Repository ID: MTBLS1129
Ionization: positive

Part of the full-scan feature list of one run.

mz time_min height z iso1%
438.915 2.51 1.6e4 3 73
427.989 2.51 1.3e4 - -
465.234 2.51 1.3e4 - -
467.272 2.51 1.2e4 - -
352.219 2.51 8.1e3 - -
427.739 2.51 1.3e4 - -
569.982 2.51 7.6e3 3 92
279.092 2.51 7.2e3 - -
298.045 2.52 5.5e4 - -
316.055 2.52 2.2e4 - -
198.940 2.52 1.6e4 - -
188.919 2.52 1.1e4 - -
151.034 2.52 1.0e4 - -
120.080 2.52 1.0e4 - -
273.955 2.52 9.9e3 - -
280.098 2.52 8.2e3 - -
167.012 2.52 1.1e4 - -
380.221 2.52 8.3e3 2 34
409.211 2.52 7.0e3 - -
364.185 2.52 5.8e3 - -
413.761 2.53 1.1e4 - -
255.942 2.53 9.1e3 - -
765.372 2.53 1.3e4 2 66
523.569 2.53 7.2e3 - -
392.930 2.53 6.3e3 - -
454.248 2.53 6.1e3 - -
434.038 2.54 1.2e4 - -
295.127 2.54 1.2e4 - -
420.922 2.54 1.2e4 - -
594.804 2.54 2.6e4 2 56
409.521 2.54 1.2e4 - -
433.836 2.54 1.1e4 - -
472.789 2.54 8.9e3 - -
542.290 2.54 8.4e3 - -
434.238 2.54 7.4e3 - -
521.266 2.54 7.0e3 2 65
364.698 2.54 6.8e3 - -
542.042 2.54 6.6e3 2 73
263.138 2.54 6.4e3 - -
307.396 2.54 5.9e3 - -
460.926 2.55 1.2e4 - -
453.727 2.55 7.3e3 - -
301.697 2.56 3.7e4 2 34
327.201 2.56 2.6e4 - -
602.385 2.56 1.9e4 - -
402.271 2.56 1.8e4 - -
320.669 2.56 7.7e3 2 42
432.894 2.56 7.6e3 3 82
201.122 2.56 6.0e3 - -
349.184 2.56 5.3e4 - -
344.227 2.56 1.7e4 - -
486.267 2.56 1.1e4 - -
324.188 2.56 6.8e3 - -
365.157 2.56 5.9e3 - -
424.902 2.57 5.9e3 - -
653.323 2.57 1.7e4 - -
346.138 2.57 6.2e3 - -
695.357 2.58 2.9e4 2 69
476.559 2.58 1.3e4 3 56
372.217 2.58 2.7e4 2 44
491.753 2.58 1.5e4 2 50
526.044 2.58 1.3e4 2 76
332.658 2.58 1.1e4 - -
358.200 2.58 7.2e3 - -
391.191 2.58 6.4e3 2 37
578.796 2.58 5.8e3 - -
526.304 2.59 1.1e4 - -
472.288 2.59 1.1e4 - -
377.549 2.59 8.5e3 3 70
246.170 2.59 2.0e4 - -
572.302 2.60 1.9e4 3 101
554.289 2.60 1.2e4 2 57
545.292 2.60 1.2e4 1 32
392.233 2.60 9.8e3 3 62
660.349 2.60 7.3e3 1 60
558.566 2.60 6.0e3 - -
456.236 2.60 1.4e4 2 52
428.904 2.60 1.1e4 3 79
770.731 2.60 8.3e3 - -
452.731 2.60 8.2e3 2 70
770.569 2.60 8.0e3 3 111
344.694 2.60 7.8e3 - -
660.637 2.60 6.8e3 - -
523.312 2.60 5.9e3 - -
709.937 2.61 3.0e4 - -
710.078 2.61 2.9e4 - -
828.091 2.61 2.3e4 - -
710.220 2.61 2.3e4 - -
709.793 2.61 1.8e4 - -
827.921 2.61 1.4e4 3 147
710.367 2.61 1.4e4 - -
709.650 2.61 1.0e4 1 35
660.777 2.61 9.9e3 - -
660.921 2.61 9.2e3 - -
621.573 2.61 7.5e3 - -
642.852 2.61 6.5e3 2 82
993.501 2.61 6.5e3 - -
827.754 2.61 6.3e3 1 82
448.189 2.61 2.7e4 3 51
828.421 2.61 1.4e4 - -
621.320 2.61 9.9e3 - -
621.448 2.61 9.2e3 - -
671.781 2.61 9.0e3 2 67
616.831 2.61 8.1e3 2 65
621.201 2.61 7.3e3 - -
710.504 2.61 7.1e3 - -
443.750 2.62 1.2e4 1 30
444.258 2.62 1.0e4 2 35
373.216 2.62 7.7e3 - -
605.329 2.62 2.4e4 2 63
745.417 2.62 1.8e4 - -
403.893 2.62 1.7e4 - -
494.949 2.62 8.2e3 3 71
416.540 2.62 6.7e3 - -
397.887 2.62 6.6e3 3 88
538.290 2.63 1.1e4 - -
570.558 2.63 7.3e3 2 94
609.277 2.63 6.3e3 2 87
456.849 2.63 1.4e4 - -
456.648 2.63 1.1e4 - -
457.049 2.63 9.7e3 - -
570.804 2.63 9.5e3 - -
605.063 2.63 7.8e3 2 54
604.814 2.64 7.6e3 - -
246.170 2.64 1.8e4 - -
725.400 2.64 1.5e4 2 67
308.173 2.64 1.3e4 3 57
363.207 2.64 1.3e4 2 32
502.214 2.64 7.7e3 3 69
734.351 2.64 7.6e3 - -
495.267 2.64 6.3e3 - -
402.698 2.65 3.8e4 2 40
461.753 2.65 2.9e4 2 48
363.455 2.65 1.1e4 - -
350.110 2.65 1.1e4 - -
390.804 2.65 5.8e3 - -
332.216 2.65 6.4e3 - -
599.287 2.65 5.7e3 - -
371.224 2.66 1.8e4 - -
609.317 2.66 9.8e3 1 28
325.207 2.66 6.8e3 - -
399.859 2.66 6.0e3 - -
393.209 2.67 3.9e4 - -
519.767 2.67 3.8e4 2 47
388.254 2.67 2.9e4 - -
305.165 2.67 2.5e4 2 35
449.938 2.67 2.4e4 3 68
593.910 2.67 1.1e4 - -
593.707 2.67 7.7e3 - -
409.204 2.67 7.7e3 - -
394.227 2.67 7.4e3 - -
538.740 2.67 6.7e3 - -
491.253 2.67 6.0e3 2 46
494.268 2.67 3.3e4 2 34
494.021 2.67 3.2e4 2 63
519.763 2.67 3.2e4 2 56
658.355 2.67 2.0e4 3 95
359.494 2.67 1.0e4 3 50
585.934 2.67 9.7e3 - -
488.262 2.67 9.5e3 - -
594.107 2.67 7.8e3 - -
674.398 2.67 5.8e3 2 88
446.260 2.68 7.1e3 - -
667.089 2.68 6.2e3 2 46
374.548 2.68 6.1e3 - -
463.748 2.68 8.7e3 2 70
699.357 2.68 7.0e3 - -
500.278 2.68 6.9e3 - -
556.267 2.69 9.3e3 3 71
463.996 2.69 8.2e3 - -
400.741 2.69 6.0e3 - -
543.618 2.69 4.7e4 3 83
617.361 2.69 2.4e4 1 27
272.183 2.69 1.3e4 - -
417.451 2.69 1.3e4 - -
552.698 2.69 1.1e4 - -
814.916 2.69 1.0e4 2 86
417.702 2.69 9.2e3 - -
552.494 2.69 6.8e3 - -
552.895 2.70 8.4e3 - -
395.215 2.70 6.1e3 - -
690.618 2.70 6.1e3 2 52
541.286 2.70 3.2e4 2 55
328.223 2.70 1.9e4 1 21
777.631 2.70 1.5e4 2 136
758.576 2.70 1.4e4 1 68
349.535 2.70 8.7e3 - -
442.716 2.70 8.3e3 - -
758.776 2.71 3.2e4 - -
759.171 2.71 3.0e4 - -
777.886 2.71 2.1e4 2 67
948.462 2.71 2.0e4 - -
759.374 2.71 1.8e4 - -
948.213 2.71 1.6e4 2 94
632.324 2.71 1.2e4 1 43
948.964 2.71 1.0e4 - -
147.090 2.71 9.5e3 - -
419.463 2.71 8.2e3 - -
419.715 2.71 7.6e3 - -
558.954 2.71 7.6e3 - -
947.963 2.71 7.4e3 - -
766.763 2.71 7.3e3 - -
758.979 2.71 3.5e4 - -
766.565 2.71 7.7e3 - -
546.286 2.71 6.3e3 - -
402.743 2.72 1.6e4 2 50
749.622 2.72 9.2e3 - -
478.572 2.72 8.1e3 - -
560.491 2.72 6.2e3 - -
465.921 2.72 1.6e4 3 74
573.306 2.72 1.5e4 1 23
511.757 2.72 1.3e4 - -
517.304 2.72 1.3e4 1 20
698.875 2.72 1.2e4 - -
749.374 2.72 1.1e4 2 47
255.945 2.72 9.4e3 - -
681.672 2.72 8.2e3 - -
682.342 2.72 6.5e3 - -
516.809 2.73 2.3e4 - -
526.769 2.73 1.6e4 - -
511.508 2.73 1.3e4 2 60
622.323 2.73 8.4e3 - -
506.268 2.73 8.0e3 - -
470.333 2.73 6.9e3 - -
701.691 2.73 6.3e3 3 111
398.853 2.73 6.1e3 - -
549.287 2.73 6.1e3 - -
495.276 2.73 6.0e3 - -
578.804 2.73 3.5e4 2 65
619.299 2.73 1.8e4 3 98
320.723 2.73 1.4e4 2 39
638.846 2.73 1.1e4 - -
527.018 2.73 1.0e4 - -
909.460 2.73 9.4e3 2 97
553.292 2.73 7.2e3 - -
606.649 2.73 6.7e3 3 104
640.435 2.73 6.5e3 - -
386.730 2.73 6.1e3 2 45
928.436 2.73 5.8e3 2 100
394.874 2.74 3.1e4 3 58
591.810 2.74 1.5e4 - -
491.933 2.74 1.4e4 3 67
638.594 2.74 1.3e4 - -
440.251 2.74 9.1e3 - -
510.877 2.74 7.8e3 - -
511.278 2.74 7.6e3 - -
279.092 2.74 7.5e3 - -
737.389 2.74 6.8e3 2 73
334.140 2.74 6.3e3 - -
478.238 2.74 2.2e4 2 59
478.489 2.74 2.2e4 - -
447.563 2.74 1.5e4 - -
413.881 2.74 1.1e4 3 65
700.304 2.74 5.7e3 - -
456.684 2.75 5.5e4 2 39
874.411 2.75 5.4e4 1 38
437.711 2.75 1.7e4 - -
304.793 2.75 1.5e4 3 51
618.310 2.75 1.5e4 2 107
448.700 2.75 1.4e4 2 56
637.312 2.75 1.4e4 3 85
484.923 2.75 1.3e4 3 56
475.657 2.75 9.0e3 - -
619.058 2.75 8.2e3 - -
671.345 2.75 6.3e3 - -
437.235 2.75 4.0e4 - -
432.279 2.75 4.0e4 - -
538.783 2.75 2.0e4 2 32
538.529 2.75 1.7e4 2 70
415.252 2.75 1.4e4 - -
351.702 2.75 1.1e4 2 44
484.255 2.75 9.5e3 3 83
465.252 2.75 6.6e3 - -
548.292 2.75 6.0e3 - -
566.834 2.76 2.9e4 2 65
599.388 2.76 1.8e4 - -
263.138 2.76 1.7e4 - -
343.537 2.76 1.1e4 3 65
300.198 2.76 9.1e3 - -
492.770 2.76 8.7e3 - -
724.371 2.76 7.9e3 - -
525.869 2.76 2.2e4 - -
657.340 2.76 1.2e4 - -
733.573 2.76 8.1e3 - -
733.771 2.76 7.5e3 - -
526.066 2.77 1.7e4 - -
657.082 2.77 1.3e4 2 40
624.287 2.77 1.1e4 - -
657.329 2.77 1.0e4 1 30
343.130 2.77 8.1e3 - -
508.278 2.77 6.5e3 - -
583.312 2.78 4.8e4 3 97
437.989 2.78 2.6e4 - -
456.484 2.78 2.2e4 - -
456.233 2.78 2.2e4 - -
793.444 2.78 1.4e4 - -
528.287 2.78 1.2e4 3 91
419.716 2.78 8.7e3 - -
558.949 2.78 8.3e3 3 94
607.975 2.78 7.4e3 3 111
356.683 2.78 6.9e3 - -
874.963 2.78 6.0e3 - -
437.740 2.78 2.7e4 2 66
663.882 2.78 1.2e4 2 85
443.828 2.78 1.2e4 - -
416.199 2.78 1.1e4 2 45
428.177 2.78 1.0e4 2 43
817.394 2.78 9.7e3 1 31
369.857 2.78 8.5e3 - -
433.733 2.78 6.5e3 - -
595.963 2.78 5.9e3 - -
496.266 2.78 5.7e3 - -
442.928 2.79 2.3e4 3 83
443.625 2.79 1.9e4 - -
577.832 2.79 1.8e4 2 62
443.425 2.79 1.5e4 - -
248.220 2.79 1.4e4 - -
385.557 2.79 1.1e4 3 61
554.279 2.79 1.0e4 - -
495.771 2.79 9.6e3 - -
622.569 2.79 8.4e3 2 45
622.317 2.79 7.4e3 2 112
369.688 2.79 7.3e3 3 75
554.027 2.79 6.9e3 2 100
379.553 2.79 6.7e3 3 69
701.381 2.79 6.3e3 - -
487.282 2.79 6.1e3 - -
656.603 2.79 5.8e3 - -
537.288 2.80 7.7e3 - -
537.539 2.80 7.4e3 - -
430.232 2.80 6.7e3 - -
425.748 2.80 6.6e3 2 65
472.774 2.80 5.1e4 2 44
501.289 2.80 1.7e4 2 52
609.294 2.80 1.2e4 1 46
447.598 2.80 1.1e4 3 61
325.184 2.80 9.0e3 - -
328.168 2.80 7.8e3 3 47
492.268 2.80 7.6e3 3 87
448.259 2.80 5.9e3 - -
670.892 2.80 5.8e3 2 87
530.756 2.81 2.8e4 1 15
462.255 2.81 1.4e4 - -
491.747 2.81 9.3e3 - -
403.256 2.81 6.1e3 - -
338.884 2.81 1.4e4 3 54
658.683 2.81 1.1e4 3 92
507.817 2.81 1.1e4 2 54
478.557 2.81 8.2e3 - -
378.217 2.81 7.4e3 3 65
692.332 2.81 7.3e3 2 79
682.000 2.81 6.7e3 - -
711.307 2.82 1.7e4 2 71
460.271 2.82 9.6e3 - -
703.365 2.82 8.7e3 - -
371.156 2.82 5.8e3 - -
502.233 2.82 1.3e4 3 76
521.783 2.82 1.1e4 2 62
461.251 2.82 6.4e3 - -
358.730 2.83 2.7e4 2 41
389.726 2.83 9.2e3 2 52
561.329 2.83 8.3e3 - -
629.976 2.83 7.2e3 - -
506.607 2.83 6.9e3 - -
459.269 2.83 6.7e3 - -
521.241 2.83 6.1e3 3 72
759.914 2.83 5.7e3 2 61
476.305 2.84 3.9e4 - -
511.595 2.84 3.3e4 3 81
481.261 2.84 3.1e4 1 22
682.365 2.84 2.7e4 2 70
383.948 2.84 2.1e4 2 31
416.258 2.84 1.8e4 3 63
384.200 2.84 1.5e4 - -
766.882 2.84 1.4e4 2 72
758.898 2.84 1.2e4 2 87
646.843 2.84 1.2e4 2 68
492.938 2.84 1.1e4 - -
596.320 2.84 9.2e3 2 58
524.243 2.84 8.9e3 3 59
376.207 2.84 6.8e3 - -
800.428 2.84 6.4e3 - -
640.538 2.84 1.5e4 - -
640.734 2.84 1.1e4 - -
640.135 2.84 1.0e4 - -
673.357 2.84 6.6e3 2 69
640.336 2.85 2.0e4 - -
235.181 2.85 1.0e4 - -
473.758 2.85 8.7e3 2 59
597.988 2.85 7.8e3 - -
379.537 2.85 2.4e4 3 59
307.483 2.85 2.2e4 2 25
568.800 2.85 1.8e4 2 60
431.998 2.85 1.2e4 1 26
645.317 2.85 9.8e3 2 59
429.265 2.85 7.4e3 2 53
609.117 2.86 1.5e4 - -
608.918 2.86 1.5e4 - -
761.139 2.86 1.0e4 - -
609.318 2.86 9.7e3 - -
